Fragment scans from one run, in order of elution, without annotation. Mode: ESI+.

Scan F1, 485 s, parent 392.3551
s (>33%): 133.084 151.095 375.345 | m (8-33%): 152.098 376.348 | w (<8%): 155.177 225.256 313.305 353.302 377.352

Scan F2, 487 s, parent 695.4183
s (>33%): 365.133 | m (8-33%): 163.073 164.079 339.113 353.303 366.137 367.132 381.108 459.320 693.584

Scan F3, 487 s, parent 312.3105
s (>33%): 105.027 124.080 139.986 149.057 149.972 264.176 266.998 270.280 271.266 279.137

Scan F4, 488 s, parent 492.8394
s (>33%): 115.108 173.152 193.150 231.192 449.385 481.866 482.367 484.342 484.843 490.381

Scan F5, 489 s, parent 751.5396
s (>33%): 115.112 173.151 231.196 297.109 309.270 337.104 365.134 747.524 748.515 749.497

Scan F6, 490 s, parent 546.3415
s (>33%): 449.380 466.409 | m (8-33%): 239.144 450.385 451.392 467.414 543.423 | w (<8%): 133.082 407.334 544.421

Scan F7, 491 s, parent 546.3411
s (>33%): 449.381 450.384 466.406 | m (8-33%): 239.144 337.098 451.386 467.414 | w (<8%): 261.105 299.293 468.403

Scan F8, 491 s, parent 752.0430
s (>33%): 115.110 173.150 231.193 232.192 289.236 337.103 365.132 366.134 749.400 749.475

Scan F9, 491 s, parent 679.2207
s (>33%): 337.104 365.133 | m (8-33%): 338.105 366.136 367.139 | w (<8%): 145.101 177.088 339.108 346.157 367.329

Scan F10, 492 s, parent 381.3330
s (>33%): 119.081 133.100 145.098 159.115 161.134 201.161 241.192 | m (8-33%): 131.080 199.147 379.328

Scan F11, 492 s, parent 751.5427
s (>33%): 173.152 337.102 365.133 749.409 749.481 | m (8-33%): 115.112 117.089 163.076 174.160 743.056

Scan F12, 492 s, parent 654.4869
s (>33%): 311.292 337.104 338.103 | m (8-33%): 177.089 225.110 312.295 378.196 397.287 651.436 652.444

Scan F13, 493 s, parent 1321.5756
s (>33%): 177.092 178.093 377.192 600.272 745.337 746.335 945.426 1199.609 1317.674 1318.681

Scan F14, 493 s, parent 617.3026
s (>33%): 142.936 195.060 243.123 265.107 361.262 497.378 498.382 529.273 538.468 615.444

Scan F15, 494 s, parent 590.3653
s (>33%): 493.407 510.433 511.441 | m (8-33%): 177.112 494.411 495.421 512.443 | w (<8%): 133.088 175.131 515.395

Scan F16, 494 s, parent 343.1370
s (>33%): 163.073 | m (8-33%): 105.032 113.058 164.076 327.063 | w (<8%): 106.035 141.110 165.074 275.205 340.267

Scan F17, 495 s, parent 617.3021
s (>33%): 142.938 281.242 453.354 497.376 513.378 538.468 606.941 | m (8-33%): 177.107 195.056 493.343

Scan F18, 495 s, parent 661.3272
s (>33%): 142.934 239.086 541.401 542.405 581.401 | m (8-33%): 195.058 365.134 557.400 558.402 659.449

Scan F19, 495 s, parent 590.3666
s (>33%): 493.408 510.433 511.436 | m (8-33%): 494.409 495.413 512.446 515.395 587.388 | w (<8%): 367.352 584.932

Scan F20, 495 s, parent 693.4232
s (>33%): 227.122 365.137 366.132 381.113 397.210 415.229 418.250 485.385 690.459 691.462

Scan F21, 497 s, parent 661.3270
s (>33%): 239.082 541.406 542.414 | m (8-33%): 288.141 313.271 365.130 366.141 449.337 543.413 573.298

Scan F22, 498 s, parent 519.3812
s (>33%): 173.151 510.891 511.392 513.367 513.871 | m (8-33%): 117.088 231.196 233.175 269.718 511.893

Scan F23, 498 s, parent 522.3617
s (>33%): 115.111 173.153 510.888 511.393 511.895 513.365 519.402 520.409 | m (8-33%): 269.715 513.871

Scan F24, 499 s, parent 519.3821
s (>33%): 510.891 511.394 | m (8-33%): 115.110 173.151 174.152 269.719 289.234 511.894 513.367 513.870

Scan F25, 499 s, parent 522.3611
s (>33%): 173.152 510.892 511.392 513.369 514.372 519.401 519.906 | m (8-33%): 115.111 269.719 520.409

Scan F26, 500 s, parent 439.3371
s (>33%): 105.070 107.083 109.100 117.073 133.100 149.093 149.134 163.105 241.194 419.376

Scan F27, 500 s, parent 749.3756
s (>33%): 629.460 630.461 648.475 | m (8-33%): 142.935 173.150 231.192 269.718 631.466 649.472 747.549

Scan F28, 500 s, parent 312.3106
s (>33%): 105.031 107.966 145.068 149.059 177.174 243.168 269.078 271.032 275.278 310.130

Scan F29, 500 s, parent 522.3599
s (>33%): 117.089 510.890 511.391 511.894 513.364 513.869 519.404 519.903 | m (8-33%): 173.151 231.195

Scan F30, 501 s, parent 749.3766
s (>33%): 173.152 231.193 629.458 | m (8-33%): 115.111 269.716 630.459 648.466 649.479 743.562 747.560

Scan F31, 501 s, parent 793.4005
s (>33%): 337.100 365.132 673.488 674.491 691.497 692.503 | m (8-33%): 366.137 675.495 693.510 791.572

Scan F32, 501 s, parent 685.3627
s (>33%): 603.442 604.447 | m (8-33%): 123.045 177.092 178.098 322.906 380.268 413.346 599.422 601.417

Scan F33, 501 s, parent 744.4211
s (>33%): 647.468 648.475 | m (8-33%): 173.155 279.182 629.464 649.469 742.606 | w (<8%): 115.112 175.132 269.723

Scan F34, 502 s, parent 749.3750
s (>33%): 173.152 629.460 630.460 | m (8-33%): 214.150 231.191 269.717 298.738 337.102 648.470 747.558

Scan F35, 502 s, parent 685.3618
s (>33%): 177.090 342.276 352.873 599.416 603.445 604.451 631.472 653.463 | m (8-33%): 95.080 119.084

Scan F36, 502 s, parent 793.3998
s (>33%): 673.482 675.496 692.500 | m (8-33%): 337.105 365.131 630.461 674.496 693.500 791.298 791.583

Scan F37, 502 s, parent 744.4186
s (>33%): 647.468 | m (8-33%): 231.195 365.132 629.459 648.470 649.480 742.601 | w (<8%): 169.197 173.155 601.441

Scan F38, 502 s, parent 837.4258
s (>33%): 261.114 337.102 365.134 521.372 706.374 717.511 718.512 719.513 735.519 736.530

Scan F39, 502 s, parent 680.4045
s (>33%): 337.101 365.134 | m (8-33%): 177.090 338.104 341.264 366.134 367.142 598.488 599.426 603.436

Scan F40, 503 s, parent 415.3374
s (>33%): 123.111 147.121 152.083 187.100 251.116 273.025 285.276 397.347 413.181 413.345

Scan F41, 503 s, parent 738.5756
s (>33%): 145.121 217.177 289.237 337.103 642.513 | m (8-33%): 361.291 365.131 697.496 721.584 722.581

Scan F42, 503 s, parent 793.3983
s (>33%): 337.098 365.133 673.485 | m (8-33%): 177.052 443.408 483.376 674.481 691.507 790.577 791.559

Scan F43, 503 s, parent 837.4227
s (>33%): 717.512 737.544 835.597 | m (8-33%): 115.110 195.061 261.106 309.125 365.134 415.364 736.513

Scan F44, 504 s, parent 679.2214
s (>33%): 337.102 365.134 | m (8-33%): 366.135 | w (<8%): 177.090 338.106 339.113 367.137 378.196 598.484 676.486

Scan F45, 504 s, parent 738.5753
s (>33%): 145.121 217.179 289.236 | m (8-33%): 146.123 290.239 361.291 433.348 721.583 722.583 723.584

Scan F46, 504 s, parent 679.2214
s (>33%): 337.101 365.133 | m (8-33%): 338.104 366.136 367.136 | w (<8%): 210.927 220.867 377.191 598.487 677.560

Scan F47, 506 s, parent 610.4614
s (>33%): 95.089 160.030 236.945 261.112 267.154 281.230 282.218 358.298 370.212 593.462

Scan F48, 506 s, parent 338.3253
s (>33%): 99.078 114.088 125.094 141.110 167.144 198.182 268.257 303.301 321.308 322.311

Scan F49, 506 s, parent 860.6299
s (>33%): 89.061 107.968 162.912 337.104 341.350 514.343 515.365 843.649 844.642 858.647

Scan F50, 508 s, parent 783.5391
s (>33%): 393.295 413.265 | m (8-33%): 394.300 395.305 414.270 | w (<8%): 301.146 371.317 392.326 413.184 415.271

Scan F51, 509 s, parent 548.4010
s (>33%): 173.151 539.911 540.414 | m (8-33%): 115.111 117.089 233.174 298.739 540.916 542.390 542.892

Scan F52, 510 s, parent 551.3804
s (>33%): 173.152 539.911 540.414 542.386 548.424 548.926 549.428 | m (8-33%): 243.173 540.914 542.886

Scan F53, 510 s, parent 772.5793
s (>33%): 163.072 177.113 755.583 756.578 | m (8-33%): 337.103 341.340 365.128 366.135 431.313 757.610

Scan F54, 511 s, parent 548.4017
s (>33%): 539.911 540.412 | m (8-33%): 115.111 117.090 173.152 231.194 269.717 540.910 542.389 542.893

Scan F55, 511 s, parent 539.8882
s (>33%): 115.111 117.089 173.152 231.196 249.203 269.718 405.314 | m (8-33%): 175.131 270.219 298.741

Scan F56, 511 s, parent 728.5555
s (>33%): 337.101 711.563 | m (8-33%): 95.082 133.085 177.110 338.106 365.136 386.354 459.277 712.564

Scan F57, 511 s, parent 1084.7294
s (>33%): 1079.824 1080.819 1081.828 | m (8-33%): 173.152 232.199 237.129 473.371 617.407 1081.739 1082.828

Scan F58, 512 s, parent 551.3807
s (>33%): 173.153 539.911 540.412 540.915 542.389 548.427 548.926 549.428 | m (8-33%): 115.111 231.193

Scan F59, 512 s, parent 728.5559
s (>33%): 337.102 711.562 | m (8-33%): 117.090 143.113 209.115 338.108 365.132 521.385 712.561 713.558

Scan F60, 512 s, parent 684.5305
s (>33%): 667.534 668.536 | m (8-33%): 133.084 177.111 337.101 341.345 353.208 365.130 367.139 385.361

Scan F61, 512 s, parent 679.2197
s (>33%): 337.102 365.133 | m (8-33%): 338.110 366.135 | w (<8%): 217.157 283.262 339.108 367.139 675.463 677.504

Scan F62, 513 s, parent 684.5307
s (>33%): 667.535 668.537 | m (8-33%): 133.084 221.137 265.163 337.099 341.336 366.139 669.540 | w (<8%): 177.110

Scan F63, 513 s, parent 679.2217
s (>33%): 337.103 365.134 | m (8-33%): 338.107 366.135 | w (<8%): 261.105 283.260 323.295 337.252 367.138 677.448

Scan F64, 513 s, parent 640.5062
s (>33%): 623.510 | m (8-33%): 127.146 133.083 325.196 337.102 341.341 365.133 371.225 385.366 624.507

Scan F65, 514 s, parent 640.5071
s (>33%): 623.508 624.511 | m (8-33%): 133.086 177.109 341.342 365.133 371.227 372.225 385.369 | w (<8%): 265.160

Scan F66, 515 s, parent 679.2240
s (>33%): 337.103 365.134 | m (8-33%): 338.107 366.137 | w (<8%): 163.072 367.132 470.396 676.594 677.447 677.559

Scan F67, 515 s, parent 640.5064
s (>33%): 623.506 624.508 | m (8-33%): 221.135 325.201 341.341 365.135 385.373 386.371 605.466 637.431

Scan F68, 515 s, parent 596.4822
s (>33%): 579.481 | m (8-33%): 133.082 327.199 341.340 385.365 580.483 581.491 | w (<8%): 221.136 239.141 337.099

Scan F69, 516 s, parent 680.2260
s (>33%): 337.103 365.133 366.135 | m (8-33%): 338.104 367.142 | w (<8%): 141.112 145.096 282.278 337.142 338.195

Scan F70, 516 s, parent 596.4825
s (>33%): 579.480 | m (8-33%): 133.084 177.108 327.201 341.341 385.362 580.484 581.483 | w (<8%): 221.136 429.388

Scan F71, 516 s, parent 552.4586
s (>33%): 535.455 536.459 | m (8-33%): 133.084 177.109 253.282 265.163 283.174 341.340 537.464 | w (<8%): 385.364

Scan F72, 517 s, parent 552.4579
s (>33%): 535.456 536.459 | m (8-33%): 133.085 177.111 283.173 341.336 | w (<8%): 221.137 239.147 284.174 537.462

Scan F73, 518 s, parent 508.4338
s (>33%): 491.429 492.427 | m (8-33%): 133.084 239.146 | w (<8%): 177.108 221.138 240.150 341.334 403.372 493.434

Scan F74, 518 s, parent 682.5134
s (>33%): 337.102 365.132 366.134 | m (8-33%): 227.196 338.106 367.141 | w (<8%): 159.121 217.137 345.196 357.275

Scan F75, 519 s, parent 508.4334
s (>33%): 491.428 | m (8-33%): 133.084 239.148 492.433 | w (<8%): 151.095 177.110 221.133 341.336 385.366 493.433

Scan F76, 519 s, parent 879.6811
s (>33%): 451.352 452.356 469.361 | m (8-33%): 159.964 287.183 365.125 366.134 429.372 436.382 470.370

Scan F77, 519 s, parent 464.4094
s (>33%): 195.120 447.401 | m (8-33%): 133.083 448.405 449.408 | w (<8%): 177.111 196.123 297.311 341.338 342.339

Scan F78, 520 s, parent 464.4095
s (>33%): 447.402 | m (8-33%): 133.084 195.121 448.405 | w (<8%): 151.094 177.109 196.125 255.268 341.341 449.409

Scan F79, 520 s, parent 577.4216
s (>33%): 115.110 337.102 568.930 569.433 569.932 571.406 | m (8-33%): 117.088 173.153 365.137 570.430

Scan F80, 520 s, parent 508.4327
s (>33%): 491.428 492.435 | m (8-33%): 101.058 133.084 151.100 167.103 239.149 385.367 493.368 493.437

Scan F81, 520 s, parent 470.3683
s (>33%): 133.103 175.018 192.036 215.044 236.218 315.172 375.339 427.271 467.407 468.316

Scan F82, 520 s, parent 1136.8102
s (>33%): 115.071 173.150 233.163 261.109 337.093 343.885 377.188 426.344 773.508 1119.819

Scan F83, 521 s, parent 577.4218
s (>33%): 568.933 569.435 | m (8-33%): 115.110 117.088 173.152 261.108 337.102 569.936 571.414 571.915

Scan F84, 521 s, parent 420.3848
s (>33%): 151.096 403.377 | m (8-33%): 133.087 404.377 | w (<8%): 152.101 251.051 253.288 297.322 341.339 342.340

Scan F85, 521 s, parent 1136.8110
s (>33%): 117.089 173.153 231.193 365.137 1119.866 | m (8-33%): 115.111 289.083 367.208 582.903 704.446

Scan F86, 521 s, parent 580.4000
s (>33%): 568.933 569.436 577.446 577.949 578.450 | m (8-33%): 117.089 173.152 569.935 571.410 571.916

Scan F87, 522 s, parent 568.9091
s (>33%): 115.110 117.091 173.153 175.129 231.195 241.198 269.719 298.737 | m (8-33%): 174.153 214.152

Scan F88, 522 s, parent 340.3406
s (>33%): 105.033 163.074 338.106 | m (8-33%): 88.076 97.097 189.110 239.090 269.170 311.157 311.256

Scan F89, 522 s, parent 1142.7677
s (>33%): 1137.860 1138.866 1139.867 1140.896 | m (8-33%): 174.155 231.194 337.103 374.236 1140.637 1140.684

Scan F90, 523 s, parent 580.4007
s (>33%): 173.152 568.933 569.434 577.448 577.948 578.448 | m (8-33%): 115.111 231.193 569.938 571.411

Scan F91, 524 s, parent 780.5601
s (>33%): 337.101 365.133 | m (8-33%): 115.109 117.089 173.150 174.158 289.236 343.159 366.138 778.565

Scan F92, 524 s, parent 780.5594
s (>33%): 365.133 | m (8-33%): 117.090 173.151 231.191 337.105 366.133 465.363 | w (<8%): 175.133 261.108 774.536

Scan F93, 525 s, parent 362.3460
s (>33%): 105.033 163.073 | m (8-33%): 135.100 164.078 243.098 345.332 | w (<8%): 117.090 158.960 165.080 271.081

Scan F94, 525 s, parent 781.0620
s (>33%): 365.135 | m (8-33%): 366.136 465.369 | w (<8%): 115.112 117.089 173.152 337.104 338.103 343.154 779.535

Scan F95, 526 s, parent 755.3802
s (>33%): 337.103 | m (8-33%): 338.107 365.131 | w (<8%): 107.083 112.091 273.180 325.200 366.140 752.568 753.569

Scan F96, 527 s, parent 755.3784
s (>33%): 337.103 | m (8-33%): 338.104 365.137 441.304 | w (<8%): 233.175 339.106 343.153 384.190 421.311 509.455

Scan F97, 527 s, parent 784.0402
s (>33%): 365.134 | m (8-33%): 337.104 366.138 780.593 781.096 781.598 782.099 | w (<8%): 367.144 441.296 772.089

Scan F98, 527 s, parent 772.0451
s (>33%): 337.102 365.134 | m (8-33%): 115.111 163.075 173.153 231.190 353.073 366.141 407.361 461.338

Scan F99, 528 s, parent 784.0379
s (>33%): 365.134 | m (8-33%): 173.151 366.137 367.143 780.595 781.095 781.597 782.095 | w (<8%): 117.091 337.101

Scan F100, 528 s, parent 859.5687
s (>33%): 441.297 442.300 | m (8-33%): 197.123 272.192 337.102 338.102 347.275 420.317 477.355 855.141

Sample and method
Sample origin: Homo sapiens
MS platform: maXis
Material: skin swab
Dataset: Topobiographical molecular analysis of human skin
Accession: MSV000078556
